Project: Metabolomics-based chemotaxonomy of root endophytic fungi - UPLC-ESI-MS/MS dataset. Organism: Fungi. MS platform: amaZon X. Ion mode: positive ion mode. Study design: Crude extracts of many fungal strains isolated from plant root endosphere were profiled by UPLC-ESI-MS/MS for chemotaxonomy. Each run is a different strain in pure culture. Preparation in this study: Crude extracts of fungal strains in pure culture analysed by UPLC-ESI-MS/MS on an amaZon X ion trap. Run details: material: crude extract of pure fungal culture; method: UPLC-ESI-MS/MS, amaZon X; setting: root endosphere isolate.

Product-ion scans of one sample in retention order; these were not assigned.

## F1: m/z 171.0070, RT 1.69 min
- large (> 30 %): 109.0509 110.0560 128.1416 130.9419 133.1221 135.0841 139.0215 140.9888 152.0904
- medium (5–30 %): 125.1154 137.1470 153.1465
- small (≤ 5 %): 142.0433

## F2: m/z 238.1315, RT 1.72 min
- large (> 30 %): 206.0410 219.1007
- medium (5–30 %): 117.9426 135.0353 177.1154 179.1571 189.1154 195.9900 209.1470 213.8756 220.9364
- small (≤ 5 %): 119.9904 161.1771 206.9968

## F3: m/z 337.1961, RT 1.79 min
- large (> 30 %): 189.0512 205.0918 267.0425
- medium (5–30 %): 143.0564 190.0425 203.0671 206.0986 209.0203 221.0843 231.0416 249.0561 250.0422 268.0339 292.0151

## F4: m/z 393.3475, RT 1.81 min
- large (> 30 %): 268.1790 269.1346
- medium (5–30 %): 199.0520 211.1283 227.1040 251.2343 267.2651 270.1610 283.1916 335.1663 371.1965 374.0077 375.1863 376.2940

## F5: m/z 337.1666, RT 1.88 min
- large (> 30 %): 189.0769 205.0781 267.0511
- medium (5–30 %): 143.0559 190.0584 193.1630 206.0478 209.0445 221.0521 231.0563 249.0510 250.1806 268.0045 292.0899

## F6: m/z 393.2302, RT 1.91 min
- large (> 30 %): 267.1424 268.1462 269.1644
- medium (5–30 %): 199.1347 213.0659 251.1520 278.9474 323.3206 335.1672 352.1161 375.2745 376.2841 377.1946 380.8658

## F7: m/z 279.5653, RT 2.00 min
- large (> 30 %): 180.0321
- medium (5–30 %): 109.1265 153.0061 200.9595 207.0084 219.1073 233.9597 243.1646 245.1565 260.0684 261.1156 262.9764
- small (≤ 5 %): 147.0761 149.0331

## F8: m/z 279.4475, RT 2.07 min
- large (> 30 %): 180.0755
- medium (5–30 %): 147.1039 148.9355 182.1050 219.0512 220.0199 220.1859 234.1093 245.1286 246.2406 248.1154 261.1747 263.1758 277.8647

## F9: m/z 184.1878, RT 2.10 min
- large (> 30 %): 142.0474
- medium (5–30 %): 128.0831 159.9502 165.0698 166.0715
- small (≤ 5 %): 111.0095 124.0410 140.0837 143.0042 143.1387 150.0885 161.2094

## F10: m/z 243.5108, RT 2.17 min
- large (> 30 %): 102.1349 123.1636
- medium (5–30 %): 103.0902 129.0822 135.1524 165.9906 169.9821 184.0208 187.1027 215.1406 223.9821 225.9143 238.8057
- small (≤ 5 %): 212.0845

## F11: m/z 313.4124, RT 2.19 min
- large (> 30 %): 109.0785 137.1061 149.1542 173.1454 201.0530 217.1157 240.1226 253.9458 272.9573 275.9318 284.9953 286.9774 295.1239 296.2069

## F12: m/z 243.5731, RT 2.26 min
- large (> 30 %): 102.1115
- medium (5–30 %): 172.1156 183.1820 184.1601 189.2362 196.9684 197.1181 215.1284 223.9703 225.0791 225.8037 228.9903 232.8034 241.9280

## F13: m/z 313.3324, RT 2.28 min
- large (> 30 %): 123.9912 137.1028 138.1781 150.0302 173.0857 174.9282 249.0218 252.9904 257.2804 266.9763 294.0482 295.1282 295.9510 299.8522

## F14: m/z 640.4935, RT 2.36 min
- large (> 30 %): 196.1546 214.1286 427.3364 575.9647 592.9639 598.8855 609.1781 613.2936 621.8708
- medium (5–30 %): 309.9227 549.7159 605.4910 621.6185 631.9622

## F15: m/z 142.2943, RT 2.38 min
- large (> 30 %): 125.1156 127.8656 128.8656
- medium (5–30 %): 113.9899

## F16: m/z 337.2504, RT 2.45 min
- large (> 30 %): 189.0109 205.0917 267.0618
- medium (5–30 %): 143.0493 190.0568 206.0944 221.0949 231.0319 249.0464 250.0426 268.0414
- small (≤ 5 %): 144.0345 232.0206 321.2520

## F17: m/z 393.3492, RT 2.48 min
- large (> 30 %): 267.1191 268.1509 269.1769 376.2666
- medium (5–30 %): 174.1585 227.1597 251.1811 283.1847 293.0719 297.1968 335.2260 352.0908 374.9297 375.3132

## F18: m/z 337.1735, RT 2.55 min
- large (> 30 %): 143.0566 189.0491 205.0698 231.0749 249.0488 267.0858
- medium (5–30 %): 190.0063 203.0567 206.0847 209.0073 221.0718 268.0623 318.9844
- small (≤ 5 %): 115.0679

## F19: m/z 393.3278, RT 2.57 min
- large (> 30 %): 268.1403 269.1177
- medium (5–30 %): 199.0320 213.1358 251.2212 267.1299 270.1653 309.2672 323.2413 329.0550 335.1592 374.9858 375.3669 376.3194

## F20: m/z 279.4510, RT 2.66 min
- large (> 30 %): 180.0521
- medium (5–30 %): 147.0770 153.0923 182.0930 219.0956 260.9440 261.1811
- small (≤ 5 %): 149.0049 152.1310 201.1258 223.9146 245.2160 262.1006 263.0762

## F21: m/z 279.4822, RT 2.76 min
- large (> 30 %): 180.0365 219.0500
- medium (5–30 %): 119.9855 137.1336 152.9791 191.0774 203.1603 215.9601 219.9917 225.0189 248.1375 252.1636 260.0562 262.0028

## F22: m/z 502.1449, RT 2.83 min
- large (> 30 %): 450.9691 468.9488 474.0145 483.9761 484.9689 486.9783
- medium (5–30 %): 278.9489 436.9627 443.0213 451.9483 465.9862 466.9849 469.9556 485.9951

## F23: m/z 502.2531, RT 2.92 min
- large (> 30 %): 450.9612 451.9583 468.9967 473.9710 484.0136 484.9890 486.9421
- medium (5–30 %): 278.9678 436.9747 443.0631 465.9539 470.0045 483.0070 485.9503

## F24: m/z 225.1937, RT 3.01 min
- large (> 30 %): 207.0357
- medium (5–30 %): 181.1155 192.0314 200.9940 205.1522 206.1258 208.0054
- small (≤ 5 %): 110.9572 125.0532 143.1149 177.2095 179.0499 180.0214 209.0955

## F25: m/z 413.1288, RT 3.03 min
- large (> 30 %): 393.2656 394.9986
- medium (5–30 %): 287.1282 290.0815 309.9265 313.9200 323.0552 336.0418 338.0885 342.0461 354.9850 368.0657 394.1604 396.0325

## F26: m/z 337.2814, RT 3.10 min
- large (> 30 %): 143.0956 189.0246 205.0735 249.0702 267.0461
- medium (5–30 %): 190.0500 206.0294 221.0542 231.0236 268.0614 305.0614
- small (≤ 5 %): 208.9691 232.0743 250.0469

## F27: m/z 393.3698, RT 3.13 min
- large (> 30 %): 268.1653
- medium (5–30 %): 209.0724 211.1579 251.1375 267.1000 269.1107 291.1185 309.1617 335.1642 360.9840 374.0383 375.0043 375.2408 376.3126

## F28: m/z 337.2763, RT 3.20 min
- large (> 30 %): 189.0420 205.0519 249.0588 267.0514
- medium (5–30 %): 115.0955 143.0668 190.0392 206.0742 221.0303 222.1027 231.0238 250.1313 268.0197 319.0548

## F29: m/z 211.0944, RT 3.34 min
- large (> 30 %): 192.9946
- medium (5–30 %): 127.1469 181.0912 182.1156 191.8514
- small (≤ 5 %): 133.0836 134.9672 135.1182 163.9586 166.0205 166.2155 175.1153 194.1015 194.8524

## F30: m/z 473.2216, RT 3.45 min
- large (> 30 %): 413.0299 441.0372
- medium (5–30 %): 230.9730 414.0856 442.0278 443.0092 444.0112 455.0289
- small (≤ 5 %): 233.0260 409.0632 411.0501 427.0228 429.0521 456.0433

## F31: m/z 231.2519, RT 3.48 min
- large (> 30 %): 170.1018 197.9879 213.0503
- medium (5–30 %): 128.0646 171.0670 184.0734 195.9781 201.0385 212.0871
- small (≤ 5 %): 115.0395 129.0098 156.0446 203.0805 213.9695

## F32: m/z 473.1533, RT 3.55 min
- large (> 30 %): 413.0477 441.0285
- medium (5–30 %): 230.9871 238.0430 414.0251 442.0049 443.0514 443.9633 455.0620 455.9850 456.9841
- small (≤ 5 %): 233.0449 453.8994 458.9256

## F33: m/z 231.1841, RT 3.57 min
- large (> 30 %): 170.1134
- medium (5–30 %): 128.0368 156.0780 171.1873 198.0721 212.0177 213.0838
- small (≤ 5 %): 128.8269 129.0166 181.0609 184.0634 185.0741 188.1122 213.8831

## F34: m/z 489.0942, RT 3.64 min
- large (> 30 %): 231.0308 231.9729 232.9818 386.9886 415.0071 424.9995 429.0349 443.0678 457.0248 471.0323
- medium (5–30 %): 426.0045 457.9691 470.0656 472.0144

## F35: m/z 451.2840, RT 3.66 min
- large (> 30 %): 211.0354 387.0283 419.0048 433.0284
- medium (5–30 %): 193.0387 209.0190 212.0094 359.0764 388.0214 401.0082 420.0035 432.0396 434.0396 434.9879

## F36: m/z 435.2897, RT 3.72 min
- large (> 30 %): 193.0670 209.0536 417.0271
- medium (5–30 %): 181.0625 210.0514 211.0390 227.0326 385.0393 387.0334 401.0445 403.0271 417.9998 419.0051
- small (≤ 5 %): 416.1934

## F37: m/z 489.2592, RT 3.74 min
- large (> 30 %): 230.9965 231.9747 425.0086 428.9986 443.0514 443.9884 457.0240 471.0196 472.0376
- medium (5–30 %): 413.0457 444.9350 446.0577 469.9870 472.9188

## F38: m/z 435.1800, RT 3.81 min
- large (> 30 %): 193.0442 208.9980 211.0591 401.0320 416.1819 417.0497 418.0512 419.0047
- medium (5–30 %): 195.0424 225.0466 387.0257 402.0197 403.0436 415.0450

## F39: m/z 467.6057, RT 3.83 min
- large (> 30 %): 433.0647 435.0549 451.0413
- medium (5–30 %): 193.0920 211.0699 323.0990 334.1474 375.0769 403.0343 417.0532 418.0193 419.0710 434.1668 449.0741

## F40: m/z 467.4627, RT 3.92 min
- large (> 30 %): 433.0082 451.0246
- medium (5–30 %): 193.0105 209.0713 211.0654 227.0227 334.0986 403.0101 418.0276 419.0490 434.0297 435.0321 449.0492 451.9520

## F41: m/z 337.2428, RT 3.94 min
- large (> 30 %): 189.0241 205.0940 209.0160 267.0504
- medium (5–30 %): 142.9966 193.0455 206.1244 209.9998 221.1239 231.0529 249.0476 268.0538 319.0212 320.0978

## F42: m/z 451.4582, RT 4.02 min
- large (> 30 %): 373.0768 401.0520 419.0570 433.0331 435.0161
- medium (5–30 %): 193.0351 211.0705 223.0626 225.0260 359.0647 387.0518 402.0177 420.0397 435.3858

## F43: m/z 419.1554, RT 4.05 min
- large (> 30 %): 193.0180 211.0692 386.9825 401.0434
- medium (5–30 %): 209.0090 355.0502 356.0517 359.0486 369.0338 375.0327 386.0154 400.0164 402.0080
- small (≤ 5 %): 345.0697

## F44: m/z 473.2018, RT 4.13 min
- large (> 30 %): 413.0605 440.9913
- medium (5–30 %): 231.0056 414.0411 442.0043 443.0295 455.0298 456.0463 456.9991
- small (≤ 5 %): 233.0855 247.0309 415.1374 423.0305 431.0670

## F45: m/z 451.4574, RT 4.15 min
- large (> 30 %): 211.0269 373.0196 387.0208 401.0259 419.0561 435.0356
- medium (5–30 %): 193.0537 223.0370 225.0588 359.0753 388.0544 418.0609 420.0170 433.0016

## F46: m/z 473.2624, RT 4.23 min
- large (> 30 %): 413.0701 441.0295 455.0376
- medium (5–30 %): 230.9687 247.0466 414.0757 415.0486 423.0452 442.0343 456.0317 457.0371
- small (≤ 5 %): 246.0116 443.0225 453.9457

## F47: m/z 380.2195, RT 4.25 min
- large (> 30 %): 222.0773 334.0925 362.0717
- medium (5–30 %): 204.0064 223.0650 224.0613 303.0787 306.1163 320.1007 321.0979 347.0482 352.1367 363.0714 365.0647

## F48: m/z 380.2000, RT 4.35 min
- large (> 30 %): 222.0559 334.0636 362.0349
- medium (5–30 %): 223.0760 224.0853 293.0450 304.1040 320.1089 321.0799 347.0026 352.1152 361.0298 363.1222 365.0587

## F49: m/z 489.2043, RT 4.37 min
- large (> 30 %): 429.0444 442.0281 443.0413 457.0269 471.0237
- medium (5–30 %): 411.0097 413.0747 414.0655 425.0657 426.0558 444.0338 456.0501 458.0214 472.0298

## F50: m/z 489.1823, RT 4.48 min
- large (> 30 %): 415.0211 429.0349 443.0253 457.0458 471.0337 472.0371
- medium (5–30 %): 233.0253 413.0588 414.0540 425.0273 428.0834 442.0134 456.0504 458.0043

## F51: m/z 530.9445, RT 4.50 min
- large (> 30 %): 277.0713 321.0654 470.1879 486.0259 511.0265 512.0396 513.0953 514.0842
- medium (5–30 %): 195.1060 339.0298 387.0635 403.0243 497.9981 515.0096

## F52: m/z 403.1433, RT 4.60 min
- large (> 30 %): 195.0532 211.0176 385.0323
- medium (5–30 %): 165.0936 175.0632 177.0522 193.0547 196.0755 209.0397 212.0380 371.0218 383.1129 386.0199
- small (≤ 5 %): 388.9878

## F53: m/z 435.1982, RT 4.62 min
- large (> 30 %): 203.0196 209.0339 357.0207 384.9626 403.0120
- medium (5–30 %): 193.0246 210.9877 338.9976 357.9975 371.0300 375.0505 386.0112 389.0207 417.0125

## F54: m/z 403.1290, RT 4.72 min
- large (> 30 %): 195.0243 211.0276 385.0329
- medium (5–30 %): 165.0862 175.0542 177.0698 181.0618 193.0599 196.0480 209.0501 212.0422 371.0423 386.0409 389.0507

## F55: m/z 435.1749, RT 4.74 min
- large (> 30 %): 195.0602 209.0305 210.0391 211.0470 223.1313 357.0331 379.0150 384.9760 389.0616 403.0329 415.9953 417.0329 418.9905
- medium (5–30 %): 371.0230

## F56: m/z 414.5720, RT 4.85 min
- large (> 30 %): 387.0691
- medium (5–30 %): 131.1038 143.0734 145.0796 156.9878 341.0203 343.2073 355.0404 384.3029 388.0785 396.2773 396.9621 404.9593
- small (≤ 5 %): 382.4424

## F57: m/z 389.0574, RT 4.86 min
- large (> 30 %): 165.0497 195.0472 371.0270
- medium (5–30 %): 179.0393 193.0465 194.0214 195.9856 196.9753 338.9942 343.0714 355.0306 357.0093 372.0494
- small (≤ 5 %): 150.0309

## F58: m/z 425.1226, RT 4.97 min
- large (> 30 %): 230.9830 393.0103
- medium (5–30 %): 215.0164 231.9324 233.0320 393.9604
- small (≤ 5 %): 184.9512 200.9330 215.9887 217.0491 230.0218 395.0580 415.4594

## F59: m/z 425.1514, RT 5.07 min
- large (> 30 %): 231.0042 392.9961
- medium (5–30 %): 214.9934 216.0122 217.0414 232.0050 232.9777 393.9969 394.9901
- small (≤ 5 %): 184.9586 200.9123 218.1112 251.2096 406.9707

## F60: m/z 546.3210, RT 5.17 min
- large (> 30 %): 414.1105 510.0653 528.0713 529.0535
- medium (5–30 %): 415.0857 498.0868 511.0850
- small (≤ 5 %): 416.0798 480.0584 499.1025 512.0616 527.1359 528.7080 530.1016

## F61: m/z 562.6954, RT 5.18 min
- large (> 30 %): 544.1592 546.0449
- medium (5–30 %): 526.1154 545.1216
- small (≤ 5 %): 401.0641 402.0500 466.1264 496.0363 508.0874 510.1613 527.0806 528.1492 546.6619

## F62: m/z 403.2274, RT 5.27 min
- large (> 30 %): 193.0399 195.0503 209.0250 211.0428 343.0379 371.0190 385.0039
- medium (5–30 %): 165.0542 196.0761 212.0062 344.0214 372.0388 385.9929 389.0078

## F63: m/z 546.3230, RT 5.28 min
- large (> 30 %): 414.0919 510.0893 528.0779
- medium (5–30 %): 415.0770 498.0822 511.0633 527.1265 529.0572
- small (≤ 5 %): 416.0874 467.0178 499.1248 512.0389 526.0217 530.0331

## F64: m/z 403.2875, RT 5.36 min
- large (> 30 %): 195.0398 211.0362 343.0706 371.0267 385.0272
- medium (5–30 %): 165.0000 181.0528 193.0226 196.0443 208.9852 212.0258 353.0527 371.9624 386.0660

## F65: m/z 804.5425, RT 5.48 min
- large (> 30 %): 403.0421
- medium (5–30 %): 400.0608 401.1050 402.1099 404.0356
- small (≤ 5 %): 325.0642 343.0406 344.0477 371.0173 385.0711 405.0237 425.0014 769.0315 785.1002

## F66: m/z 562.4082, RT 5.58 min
- large (> 30 %): 544.0848 545.0414 546.0593
- medium (5–30 %): 496.0947 526.0819 527.0867
- small (≤ 5 %): 401.0834 402.0489 424.0967 466.0500 494.0989 508.0786 527.9349 542.9390

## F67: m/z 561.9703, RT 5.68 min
- large (> 30 %): 544.1179 560.3317
- medium (5–30 %): 398.3718 399.3658 526.1051 545.0613
- small (≤ 5 %): 381.3721 400.2889 401.0978 402.1060 496.0974 508.1616 527.0851 533.1211

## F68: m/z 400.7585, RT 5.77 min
- large (> 30 %): 208.0344
- medium (5–30 %): 192.9999 195.0549 209.0341 210.0468 340.0446 341.0238 368.0183 368.9865
- small (≤ 5 %): 178.0412 194.0287 211.0175 342.0394 370.0193

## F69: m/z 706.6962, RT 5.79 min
- large (> 30 %): 398.3152 399.3242 560.3242 561.3329
- medium (5–30 %): 380.3170 562.3994
- small (≤ 5 %): 381.3495 400.3162

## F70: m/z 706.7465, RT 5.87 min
- large (> 30 %): 398.3671 399.3670 560.3554 561.3611
- medium (5–30 %): 321.1157 380.3245 400.4663 562.3939 687.0541
- small (≤ 5 %): 678.0221

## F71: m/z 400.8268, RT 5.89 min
- large (> 30 %): 210.0545
- medium (5–30 %): 167.1426 193.0509 195.0827 208.0815 209.0719
- small (≤ 5 %): 165.0611 177.0739 192.0386 211.0677 341.0628 367.0644 368.0531 369.0234

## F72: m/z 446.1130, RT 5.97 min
- large (> 30 %): 193.0546 236.0675 254.0614 428.1021
- medium (5–30 %): 165.1209 177.0787 195.0592 237.0776 252.0864 253.0837 255.0526 429.0711
- small (≤ 5 %): 194.0395 385.0732

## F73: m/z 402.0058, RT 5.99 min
- large (> 30 %): 208.0557 210.0389
- medium (5–30 %): 165.0341 177.0304 193.0058 194.0001 195.0831 209.0186 211.0474 369.0401 375.0448
- small (≤ 5 %): 167.0653 368.0212 371.0175

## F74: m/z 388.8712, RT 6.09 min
- large (> 30 %): 195.0367 197.0408 329.0486 357.0145
- medium (5–30 %): 163.1144 165.0734 179.0655 193.0549 330.0195 357.9865 371.0193 375.0107
- small (≤ 5 %): 194.0252 195.9935

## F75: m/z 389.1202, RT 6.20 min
- large (> 30 %): 193.0477 195.0534 197.0305 329.0286 356.9920
- medium (5–30 %): 163.0518 165.0840 179.0395 196.0289 330.0253 358.0264 361.1306 371.0493 375.0046

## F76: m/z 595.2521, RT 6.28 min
- large (> 30 %): 535.0826 577.0358 578.0282
- medium (5–30 %): 387.0889 521.0598 522.0752 536.0591 553.0591 579.0044
- small (≤ 5 %): 209.0692 398.9819 401.0468 402.9984 554.0962

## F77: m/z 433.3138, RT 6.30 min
- large (> 30 %): 358.9948 373.0471 390.8056
- medium (5–30 %): 313.0315 355.1259 359.9989 374.0525 388.0273 390.0986 391.0914 391.4478 392.1736 415.0529 416.0284

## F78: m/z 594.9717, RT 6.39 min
- large (> 30 %): 399.0706 535.0621 577.0281 578.0155
- medium (5–30 %): 387.0889 400.0468 401.0653 521.0724 536.0687 553.0638
- small (≤ 5 %): 402.0508 522.1025 551.0417 575.0533

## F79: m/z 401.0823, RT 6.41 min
- large (> 30 %): 208.0664 209.0576 211.0362 371.0363 383.1884
- medium (5–30 %): 165.0506 193.0090 195.0848 325.0560 343.0580 365.1954 367.0725 384.1811 385.0696

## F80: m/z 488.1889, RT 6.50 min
- large (> 30 %): 414.0980 470.1303
- medium (5–30 %): 222.0544 278.0767 296.1442 382.0668 415.1354 438.1396 439.1343 442.1308 456.1104 471.1313 472.1280
- small (≤ 5 %): 193.0439

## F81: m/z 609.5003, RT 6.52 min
- large (> 30 %): 403.0656 417.0817 549.0035 566.0337 577.0278 578.0032 591.0315 592.9898
- medium (5–30 %): 387.0901 399.0629 416.1439 550.0054 561.0550 592.0400

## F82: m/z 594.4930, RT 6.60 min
- large (> 30 %): 399.0512 401.0511 535.0148 576.9994
- medium (5–30 %): 209.0085 383.0478 387.0494 400.0756 402.0837 403.0662 521.0278 536.0457 553.0070 578.0869

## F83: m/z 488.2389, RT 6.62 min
- large (> 30 %): 469.1160 470.1256 471.0988
- medium (5–30 %): 222.0510 295.1635 403.0929 414.0894 428.1273 437.0987 438.1229 451.1205 455.1045 456.1552 472.1059

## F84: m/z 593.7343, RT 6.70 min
- large (> 30 %): 383.0457 387.0427 399.0282 401.0335 561.0072 577.0435
- medium (5–30 %): 209.0617 353.0129 384.0793 400.0446 402.0180 533.0592 562.0103 575.0552

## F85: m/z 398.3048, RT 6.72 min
- large (> 30 %): 133.1610 143.1609 157.1275 175.1265 185.1933 197.1066 199.1256 211.1482 253.1220 327.2862 382.2531 383.3076 396.3499
- medium (5–30 %): 271.0844

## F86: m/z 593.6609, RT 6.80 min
- large (> 30 %): 383.0450 399.0428 401.0396 561.0194 577.0269
- medium (5–30 %): 383.9984 387.1031 400.0457 402.0404 533.0491 535.0661 543.0051 561.9667 574.9790

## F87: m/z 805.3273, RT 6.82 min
- large (> 30 %): 387.0906 773.0475 774.0122 787.0862
- medium (5–30 %): 355.0918 388.1183 403.0822 595.0928 705.0245 723.0068 737.0541 755.0566 769.1088 788.0777

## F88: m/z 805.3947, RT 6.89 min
- large (> 30 %): 387.0518 403.0630 595.0306 773.0312 774.0221 787.0632
- medium (5–30 %): 355.0353 388.1041 577.0967 596.0453 737.0951 741.0513 769.0758 788.0691

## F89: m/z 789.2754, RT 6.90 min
- large (> 30 %): 387.0814 403.0502 771.1296 772.0745
- medium (5–30 %): 388.0970 404.0327
- small (≤ 5 %): 325.0577 343.1073 371.0737 385.1571 577.0402 770.3646

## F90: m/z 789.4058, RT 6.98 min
- large (> 30 %): 387.0821 403.0377 771.1234 772.1022
- medium (5–30 %): 371.0461 388.0689 404.0634
- small (≤ 5 %): 325.0410 385.1174 386.0202 577.0471 757.0981 758.1307 769.1524

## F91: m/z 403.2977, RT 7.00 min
- large (> 30 %): 211.0414 371.0150
- medium (5–30 %): 164.9879 193.0441 325.0093 343.0392 372.0489 384.1904 385.0771
- small (≤ 5 %): 209.0209 212.0345 326.0336 353.0499 386.0639
